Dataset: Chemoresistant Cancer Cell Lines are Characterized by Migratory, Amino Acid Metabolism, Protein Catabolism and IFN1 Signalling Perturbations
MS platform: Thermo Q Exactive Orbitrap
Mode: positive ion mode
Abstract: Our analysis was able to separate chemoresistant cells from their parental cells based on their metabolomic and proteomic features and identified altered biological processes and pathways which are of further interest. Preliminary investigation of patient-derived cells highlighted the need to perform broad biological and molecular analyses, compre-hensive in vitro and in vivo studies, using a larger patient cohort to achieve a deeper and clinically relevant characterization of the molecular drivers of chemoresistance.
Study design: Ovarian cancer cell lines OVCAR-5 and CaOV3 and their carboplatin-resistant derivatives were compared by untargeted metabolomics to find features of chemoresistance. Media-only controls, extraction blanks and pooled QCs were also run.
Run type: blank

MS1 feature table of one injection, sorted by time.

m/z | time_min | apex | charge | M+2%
388.2529 | 20.30 | 3.3e5 | - | -
133.9598 | 20.30 | 1.7e5 | - | -
335.8091 | 20.31 | 1.4e5 | - | -
225.1316 | 20.33 | 4.5e5 | - | -
139.0868 | 20.33 | 2.8e5 | - | -
86.0964 | 20.33 | 2.7e5 | - | -
232.1906 | 20.33 | 2.5e5 | - | -
146.1369 | 20.33 | 2.1e5 | - | -
300.8432 | 20.35 | 3.0e5 | - | -
114.0915 | 20.35 | 2.3e5 | - | -
244.8594 | 20.35 | 1.7e5 | - | -
342.2654 | 20.36 | 3.4e5 | - | -
351.7518 | 20.38 | 8.1e5 | 2 | -
218.8954 | 20.38 | 4.6e5 | - | -
92.0584 | 20.38 | 1.8e5 | - | -
122.9694 | 20.38 | 1.4e5 | - | -
97.9915 | 20.39 | 9.6e5 | - | -
184.9202 | 20.39 | 4.4e5 | - | -
355.2217 | 20.39 | 3.0e5 | - | -
242.8805 | 20.41 | 1.0e6 | - | -
146.9578 | 20.41 | 4.3e5 | - | -
213.1777 | 20.41 | 3.4e5 | - | -
372.2494 | 20.41 | 2.7e5 | - | -
340.3273 | 20.41 | 2.3e5 | - | -
308.0911 | 20.41 | 2.2e5 | - | -
138.0548 | 20.41 | 1.9e5 | - | -
144.9634 | 20.42 | 1.1e6 | - | -
144.9383 | 20.42 | 5.8e5 | - | -
340.3148 | 20.42 | 3.4e5 | - | -
212.1160 | 20.42 | 3.2e5 | - | -
340.1926 | 20.42 | 2.9e5 | - | -
146.9351 | 20.42 | 2.5e5 | - | -
139.0503 | 20.42 | 2.1e5 | - | -
147.1687 | 20.42 | 1.9e5 | - | -
145.0090 | 20.44 | 2.2e5 | - | -
195.1019 | 20.44 | 2.0e5 | - | -
284.8667 | 20.44 | 2.0e5 | - | -
100.1121 | 20.45 | 2.8e5 | - | -
133.9598 | 20.47 | 2.2e5 | - | -
170.1174 | 20.47 | 2.1e5 | - | -
133.1052 | 20.49 | 3.5e5 | - | -
340.2045 | 20.49 | 2.1e5 | - | -
180.9042 | 20.49 | 2.0e5 | - | -
145.0445 | 20.50 | 1.8e5 | - | -
106.9571 | 20.50 | 1.4e5 | - | -
268.8932 | 20.52 | 2.5e5 | - | -
357.2823 | 20.52 | 1.8e5 | - | -
322.8277 | 20.53 | 1.6e5 | - | -
400.2441 | 20.55 | 2.3e5 | - | -
144.9185 | 20.55 | 1.4e5 | - | -
138.0548 | 20.56 | 2.3e5 | - | -
362.2409 | 20.56 | 1.8e5 | - | -
129.9586 | 20.56 | 1.5e5 | - | -
342.2653 | 20.58 | 2.5e5 | - | -
331.8128 | 20.58 | 1.8e5 | - | -
104.0707 | 20.59 | 6.0e5 | - | -
147.0001 | 20.59 | 5.0e5 | - | -
144.1031 | 20.59 | 3.7e5 | - | -
145.8686 | 20.59 | 3.6e5 | - | -
96.9574 | 20.59 | 2.9e5 | - | -
144.9588 | 20.61 | 7.1e5 | - | -
144.9347 | 20.61 | 5.0e5 | - | -
146.9706 | 20.61 | 4.8e5 | - | -
194.0847 | 20.61 | 4.2e5 | - | -
702.4961 | 20.61 | 3.7e5 | - | -
146.9571 | 20.61 | 3.4e5 | - | -
146.9318 | 20.61 | 2.5e5 | - | -
217.0682 | 20.61 | 2.5e5 | - | -
239.1388 | 20.61 | 2.2e5 | - | -
227.1523 | 20.61 | 2.1e5 | - | -
289.0970 | 20.61 | 1.8e5 | - | -
144.9631 | 20.62 | 1.1e6 | - | -
146.9963 | 20.62 | 4.8e5 | - | -
476.3296 | 20.62 | 3.8e5 | - | -
147.1687 | 20.62 | 2.5e5 | - | -
340.3153 | 20.62 | 2.1e5 | - | -
126.0552 | 20.62 | 1.9e5 | - | -
145.0974 | 20.62 | 1.5e5 | - | -
145.0045 | 20.64 | 7.0e5 | - | -
133.9599 | 20.64 | 1.7e5 | - | -
284.2223 | 20.64 | 1.7e5 | - | -
105.9575 | 20.64 | 1.6e5 | - | -
340.4220 | 20.64 | 1.4e5 | - | -
113.0710 | 20.66 | 2.0e5 | - | -
161.0962 | 20.66 | 1.9e5 | - | -
118.0904 | 20.66 | 1.6e5 | - | -
153.8596 | 20.66 | 1.6e5 | - | -
245.1860 | 20.67 | 2.1e5 | - | -
195.1019 | 20.67 | 2.0e5 | - | -
432.2796 | 20.67 | 1.6e5 | - | -
168.1230 | 20.69 | 2.4e5 | - | -
102.0915 | 20.69 | 1.8e5 | - | -
701.4927 | 20.70 | 7.3e5 | - | -
223.0963 | 20.70 | 3.0e5 | - | -
202.9217 | 20.72 | 4.8e5 | - | -
129.1389 | 20.72 | 2.5e5 | - | -
234.1335 | 20.72 | 1.6e5 | - | -
116.0708 | 20.73 | 6.1e5 | - | -
300.2648 | 20.73 | 2.1e5 | - | -
162.0760 | 20.73 | 2.0e5 | - | -
214.8951 | 20.73 | 2.0e5 | - | -
180.9041 | 20.73 | 1.6e5 | - | -
284.8669 | 20.73 | 1.5e5 | - | -
162.9291 | 20.75 | 5.3e5 | - | -
340.2942 | 20.75 | 2.0e5 | - | -
129.9580 | 20.75 | 1.8e5 | - | -
130.0862 | 20.76 | 4.1e5 | - | -
392.2872 | 20.76 | 1.8e5 | - | -
215.0942 | 20.78 | 1.6e5 | - | -
232.1907 | 20.78 | 1.6e5 | - | -
203.9558 | 20.78 | 1.4e5 | - | -
92.0707 | 20.78 | 1.4e5 | - | -
144.9596 | 20.80 | 6.5e5 | - | -
145.0303 | 20.80 | 4.5e5 | - | -
226.8883 | 20.81 | 2.2e5 | - | -
235.0804 | 20.81 | 1.3e5 | - | -
144.9977 | 20.83 | 1.1e6 | - | -
89.1073 | 20.83 | 6.1e5 | - | -
146.9608 | 20.83 | 5.9e5 | - | -
352.2533 | 20.83 | 1.6e5 | - | -
130.1591 | 20.83 | 1.6e5 | - | -
100.1093 | 20.83 | 1.4e5 | - | -
106.9572 | 20.83 | 1.1e5 | - | -
272.2333 | 20.84 | 4.2e5 | - | -
100.1123 | 20.84 | 3.4e5 | - | -
168.0688 | 20.84 | 2.8e5 | - | -
168.9461 | 20.84 | 2.7e5 | - | -
144.0657 | 20.84 | 2.5e5 | - | -
145.0458 | 20.84 | 2.0e5 | - | -
97.9915 | 20.86 | 1.1e6 | - | -
166.9802 | 20.86 | 7.4e5 | - | -
212.0741 | 20.86 | 2.5e5 | - | -
186.9122 | 20.86 | 2.3e5 | - | -
162.9134 | 20.86 | 1.6e5 | - | -
160.9165 | 20.87 | 3.3e5 | - | -
340.2249 | 20.87 | 3.1e5 | - | -
235.8883 | 20.87 | 1.9e5 | - | -
236.8982 | 20.87 | 1.7e5 | - | -
136.9498 | 20.87 | 1.6e5 | - | -
120.0810 | 20.87 | 1.5e5 | - | -
89.1074 | 20.89 | 6.8e5 | - | -
144.9381 | 20.89 | 4.9e5 | - | -
89.0710 | 20.89 | 4.1e5 | - | -
343.1448 | 20.89 | 3.5e5 | - | -
146.9347 | 20.89 | 2.6e5 | - | -
147.0292 | 20.89 | 2.2e5 | - | -
258.1104 | 20.89 | 1.8e5 | - | -
245.1860 | 20.89 | 1.6e5 | - | -
239.1276 | 20.90 | 2.0e5 | - | -
144.9185 | 20.90 | 2.0e5 | - | -
322.8672 | 20.90 | 1.8e5 | - | -
357.2833 | 20.90 | 1.5e5 | - | -
309.2209 | 20.92 | 2.7e5 | - | -
124.9560 | 20.92 | 2.2e5 | - | -
340.2044 | 20.92 | 2.0e5 | - | -
139.0502 | 20.92 | 1.8e5 | - | -
103.9504 | 20.92 | 1.6e5 | - | -
188.1757 | 20.94 | 1.7e5 | - | -
97.9915 | 20.97 | 1.2e6 | - | -
145.0074 | 20.97 | 4.1e5 | - | -
395.2152 | 20.97 | 2.8e5 | - | -
188.1278 | 20.97 | 1.3e5 | - | -
220.9254 | 20.97 | 1.2e5 | - | -
192.8954 | 20.97 | 1.1e5 | - | -
144.9563 | 20.98 | 4.4e5 | - | -
186.1239 | 20.98 | 1.7e5 | - | -
234.1334 | 20.98 | 1.6e5 | - | -
144.9599 | 21.00 | 9.6e5 | - | -
145.0012 | 21.00 | 7.5e5 | - | -
146.9575 | 21.00 | 4.0e5 | - | -
340.1807 | 21.00 | 2.3e5 | - | -
383.2169 | 21.00 | 1.9e5 | - | -
417.7747 | 21.00 | 1.9e5 | - | -
340.3269 | 21.01 | 1.7e5 | - | -
145.0041 | 21.03 | 7.5e5 | - | -
147.0028 | 21.03 | 3.4e5 | - | -
145.8673 | 21.03 | 2.1e5 | - | -
190.1077 | 21.03 | 1.6e5 | - | -
285.2417 | 21.03 | 1.5e5 | - | -
218.8950 | 21.03 | 1.4e5 | - | -
122.9803 | 21.04 | 3.1e5 | - | -
226.8882 | 21.04 | 1.8e5 | - | -
139.1229 | 21.04 | 1.6e5 | - | -
288.2533 | 21.04 | 1.2e5 | - | -
145.0301 | 21.06 | 4.6e5 | - | -
151.8616 | 21.06 | 2.4e5 | - | -
147.0293 | 21.06 | 2.0e5 | - | -
105.9574 | 21.06 | 1.4e5 | - | -
123.0405 | 21.08 | 4.5e5 | - | -
331.8132 | 21.08 | 1.3e5 | - | -
419.0565 | 21.08 | 1.2e5 | - | -
235.0802 | 21.09 | 1.5e5 | - | -
157.0284 | 21.09 | 1.3e5 | - | -
111.0555 | 21.09 | 1.1e5 | - | -
219.8991 | 21.09 | 1.1e5 | - | -
165.9830 | 21.11 | 2.5e5 | - | -
456.3528 | 21.11 | 1.7e5 | - | -
340.2043 | 21.11 | 1.5e5 | - | -
206.1390 | 21.11 | 1.3e5 | - | -
144.9571 | 21.12 | 3.0e5 | - | -
